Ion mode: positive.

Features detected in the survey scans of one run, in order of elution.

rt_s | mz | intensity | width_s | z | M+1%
943 | 165.993 | 2.4e1 | 5 | - | -
943 | 742.724 | 1.9e1 | 5 | - | -
943 | 105.956 | 1.3e1 | 3 | - | -
943 | 112.112 | 1.1e1 | 5 | - | -
943 | 494.464 | 5.3e1 | 14 | - | -
943 | 609.622 | 5.0e1 | 5 | - | -
943 | 549.520 | 4.7e1 | 8 | - | -
943 | 702.678 | 4.3e1 | 5 | - | -
943 | 518.468 | 3.7e1 | 7 | - | -
943 | 670.641 | 3.7e1 | 2 | - | -
943 | 573.524 | 3.4e1 | 7 | - | -
943 | 626.546 | 3.0e1 | 5 | - | -
943 | 687.650 | 2.4e1 | 10 | - | -
944 | 666.673 | 4.5e1 | 4 | - | -
944 | 539.542 | 4.4e1 | 4 | - | -
944 | 631.597 | 4.2e1 | 8 | - | -
944 | 625.636 | 4.2e1 | 7 | - | -
944 | 657.607 | 2.6e1 | 4 | - | -
944 | 693.699 | 1.8e1 | 5 | - | -
944 | 585.493 | 1.7e1 | 5 | - | -
944 | 766.727 | 1.4e1 | 7 | - | -
944 | 117.959 | 1.4e1 | 4 | - | -
944 | 575.415 | 1.3e1 | 4 | - | -
944 | 113.966 | 1.1e1 | 6 | - | -
944 | 676.669 | 5.7e1 | 10 | - | -
944 | 575.541 | 4.2e1 | 4 | - | -
944 | 544.485 | 3.6e1 | 4 | - | -
944 | 663.654 | 3.3e1 | 4 | - | -
944 | 533.484 | 2.6e1 | 8 | - | -
944 | 732.730 | 2.2e1 | 7 | - | -
945 | 546.503 | 6.7e1 | 20 | - | -
945 | 658.620 | 5.6e1 | 20 | - | -
945 | 665.659 | 3.5e1 | 6 | - | -
945 | 529.360 | 2.8e1 | 4 | - | -
945 | 138.975 | 2.3e1 | 5 | - | -
945 | 284.905 | 1.2e1 | 5 | - | -
945 | 498.493 | 5.8e1 | 4 | - | -
945 | 586.539 | 5.7e1 | 5 | - | -
945 | 484.480 | 4.4e1 | 6 | - | -
945 | 726.701 | 2.2e1 | 5 | - | -
945 | 245.882 | 2.0e1 | 8 | - | -
945 | 136.023 | 1.7e1 | 11 | - | -
945 | 733.752 | 1.3e1 | 4 | - | -
946 | 223.987 | 5.2e1 | 10 | - | -
946 | 525.512 | 4.3e1 | 9 | - | -
946 | 597.611 | 3.7e1 | 9 | - | -
946 | 535.498 | 3.7e1 | 7 | - | -
946 | 679.683 | 3.0e1 | 4 | - | -
946 | 573.396 | 1.9e1 | 8 | - | -
946 | 476.413 | 1.6e1 | 5 | - | -
946 | 579.567 | 6.8e1 | 15 | - | -
946 | 537.512 | 6.4e1 | 12 | - | -
946 | 688.666 | 5.1e1 | 15 | 1 | 60
946 | 686.663 | 4.6e1 | 12 | - | -
946 | 642.602 | 4.4e1 | 4 | - | -
946 | 712.681 | 2.5e1 | 6 | - | -
946 | 507.479 | 2.5e1 | 4 | - | -
946 | 584.496 | 2.3e1 | 4 | - | -
946 | 306.898 | 1.4e1 | 4 | - | -
946 | 149.936 | 1.2e1 | 7 | - | -
947 | 617.572 | 4.8e1 | 3 | - | -
947 | 542.555 | 4.3e1 | 5 | - | -
947 | 649.644 | 4.2e1 | 8 | - | -
947 | 547.502 | 3.6e1 | 9 | - | -
947 | 458.466 | 1.6e1 | 9 | - | -
947 | 603.560 | 5.4e1 | 15 | - | -
947 | 652.665 | 5.4e1 | 9 | - | -
947 | 549.515 | 4.6e1 | 11 | - | -
947 | 145.957 | 4.6e1 | 19 | - | -
947 | 541.557 | 4.5e1 | 4 | - | -
947 | 649.630 | 4.4e1 | 5 | - | -
947 | 186.983 | 3.8e1 | 9 | - | -
947 | 719.699 | 1.7e1 | 5 | - | -
947 | 136.019 | 1.6e1 | 3 | - | -
947 | 129.990 | 1.5e1 | 14 | - | -
947 | 102.089 | 1.3e1 | 4 | - | -
947 | 479.449 | 1.3e1 | 4 | - | -
948 | 638.642 | 6.5e1 | 18 | - | -
948 | 567.561 | 6.3e1 | 8 | - | -
948 | 600.545 | 5.6e1 | 5 | - | -
948 | 619.590 | 5.5e1 | 6 | - | -
948 | 558.492 | 4.3e1 | 4 | - | -
948 | 702.666 | 4.3e1 | 4 | - | -
948 | 506.473 | 4.2e1 | 3 | - | -
948 | 453.780 | 1.3e1 | 4 | - | -
948 | 539.529 | 5.9e1 | 6 | - | -
948 | 407.328 | 4.7e1 | 5 | 1 | 26
948 | 629.576 | 3.8e1 | 18 | - | -
948 | 480.451 | 3.4e1 | 3 | - | -
948 | 673.624 | 3.0e1 | 4 | - | -
948 | 573.506 | 2.9e1 | 4 | - | -
948 | 456.453 | 2.2e1 | 13 | - | -
948 | 542.451 | 1.4e1 | 3 | - | -
948 | 440.422 | 1.4e1 | 3 | - | -
949 | 141.982 | 5.3e1 | 11 | - | -
949 | 656.612 | 4.9e1 | 10 | - | -
949 | 672.639 | 4.7e1 | 7 | - | -
949 | 395.225 | 3.5e1 | 6 | - | -
949 | 140.992 | 6.1e1 | 4 | - | -
949 | 226.954 | 5.4e1 | 7 | - | -
949 | 642.584 | 4.8e1 | 6 | - | -
949 | 686.651 | 4.2e1 | 4 | - | -
949 | 113.013 | 3.8e1 | 9 | - | -
949 | 661.636 | 3.6e1 | 8 | - | -
949 | 443.337 | 2.4e1 | 5 | - | -
950 | 555.568 | 5.3e1 | 7 | - | -
950 | 532.488 | 4.8e1 | 10 | 1 | 49
950 | 182.963 | 4.6e1 | 23 | - | -
950 | 162.906 | 1.2e1 | 6 | - | -
950 | 676.660 | 6.3e1 | 6 | - | -
950 | 575.533 | 5.0e1 | 29 | - | -
950 | 670.629 | 3.7e1 | 3 | - | -
950 | 735.731 | 1.3e1 | 4 | - | -
950 | 559.352 | 1.1e1 | 4 | - | -
951 | 589.541 | 4.9e1 | 13 | - | -
951 | 704.699 | 4.6e1 | 6 | - | -
951 | 505.253 | 2.5e1 | 4 | - | -
951 | 476.419 | 1.3e1 | 3 | - | -
951 | 621.602 | 6.2e1 | 5 | - | -
951 | 482.465 | 5.2e1 | 23 | - | -
951 | 577.541 | 5.1e1 | 7 | - | -
951 | 561.521 | 4.2e1 | 4 | - | -
951 | 429.321 | 1.8e1 | 4 | - | -
951 | 471.475 | 1.2e1 | 4 | - | -
952 | 664.675 | 6.8e1 | 9 | - | -
952 | 551.533 | 6.4e1 | 34 | - | -
952 | 652.676 | 5.0e1 | 7 | 1 | 54
952 | 113.016 | 4.8e1 | 9 | - | -
952 | 583.604 | 4.6e1 | 11 | - | -
952 | 492.452 | 4.0e1 | 5 | - | -
952 | 527.535 | 3.6e1 | 5 | - | -
952 | 677.671 | 3.4e1 | 6 | - | -
952 | 115.968 | 2.0e1 | 5 | - | -
952 | 613.529 | 2.0e1 | 6 | - | -
952 | 553.546 | 6.8e1 | 26 | - | -
952 | 539.535 | 5.7e1 | 5 | - | -
952 | 690.687 | 5.2e1 | 6 | - | -
952 | 694.710 | 3.8e1 | 4 | - | -
952 | 718.709 | 3.5e1 | 9 | - | -
952 | 584.487 | 2.3e1 | 4 | - | -
953 | 546.498 | 6.1e1 | 19 | - | -
953 | 619.594 | 5.7e1 | 7 | - | -
953 | 498.493 | 5.0e1 | 5 | - | -
953 | 647.621 | 4.9e1 | 10 | - | -
953 | 513.520 | 3.4e1 | 6 | - | -
953 | 653.661 | 2.6e1 | 4 | - | -
953 | 490.435 | 2.4e1 | 6 | - | -
953 | 672.625 | 5.4e1 | 8 | - | -
953 | 635.622 | 5.3e1 | 9 | - | -
953 | 541.545 | 4.5e1 | 24 | - | -
953 | 518.470 | 4.4e1 | 7 | - | -
953 | 673.644 | 3.3e1 | 18 | - | -
953 | 115.962 | 2.1e1 | 5 | - | -
953 | 505.244 | 1.8e1 | 6 | - | -
954 | 644.608 | 6.8e1 | 32 | - | -
954 | 484.478 | 4.0e1 | 6 | - | -
954 | 158.967 | 3.7e1 | 10 | - | -
954 | 685.634 | 2.7e1 | 6 | - | -
954 | 760.719 | 1.9e1 | 6 | - | -
954 | 710.649 | 1.8e1 | 6 | - | -
954 | 140.959 | 1.1e1 | 7 | - | -
954 | 617.583 | 5.4e1 | 8 | - | -
954 | 556.575 | 4.1e1 | 4 | - | -
954 | 561.511 | 3.9e1 | 8 | - | -
954 | 519.465 | 2.6e1 | 5 | - | -
954 | 751.665 | 1.3e1 | 5 | - | -
955 | 672.642 | 5.5e1 | 6 | - | -
955 | 583.594 | 5.2e1 | 12 | - | -
955 | 506.464 | 4.5e1 | 9 | - | -
955 | 601.539 | 3.6e1 | 4 | - | -
955 | 716.694 | 3.0e1 | 6 | - | -
955 | 504.453 | 2.5e1 | 8 | - | -
955 | 265.963 | 2.4e1 | 10 | - | -
955 | 136.023 | 1.8e1 | 5 | - | -
955 | 605.581 | 6.3e1 | 4 | - | -
955 | 623.622 | 5.1e1 | 7 | - | -
955 | 670.620 | 4.2e1 | 4 | - | -
955 | 584.617 | 4.1e1 | 5 | - | -
955 | 691.694 | 2.9e1 | 9 | - | -
955 | 714.671 | 2.9e1 | 4 | - | -
955 | 443.331 | 2.5e1 | 9 | - | -
955 | 110.017 | 1.1e1 | 6 | - | -
956 | 338.343 | 5.5e1 | 8 | - | -
956 | 397.299 | 4.8e1 | 3 | - | -
956 | 704.693 | 4.4e1 | 7 | - | -
956 | 684.632 | 3.5e1 | 7 | - | -
956 | 223.990 | 3.3e1 | 5 | - | -
956 | 495.481 | 2.2e1 | 3 | - | -
956 | 456.447 | 1.7e1 | 7 | - | -
956 | 726.689 | 1.6e1 | 4 | - | -
956 | 619.431 | 1.5e1 | 5 | - | -
956 | 165.997 | 1.2e1 | 5 | - | -
956 | 563.531 | 5.7e1 | 21 | - | -
956 | 383.308 | 5.1e1 | 4 | - | -
956 | 642.601 | 4.8e1 | 8 | - | -
956 | 639.653 | 4.2e1 | 3 | - | -
956 | 511.498 | 3.6e1 | 3 | - | -
956 | 466.429 | 2.7e1 | 7 | - | -
956 | 114.015 | 1.5e1 | 10 | - | -
956 | 529.537 | 1.2e1 | 4 | - | -
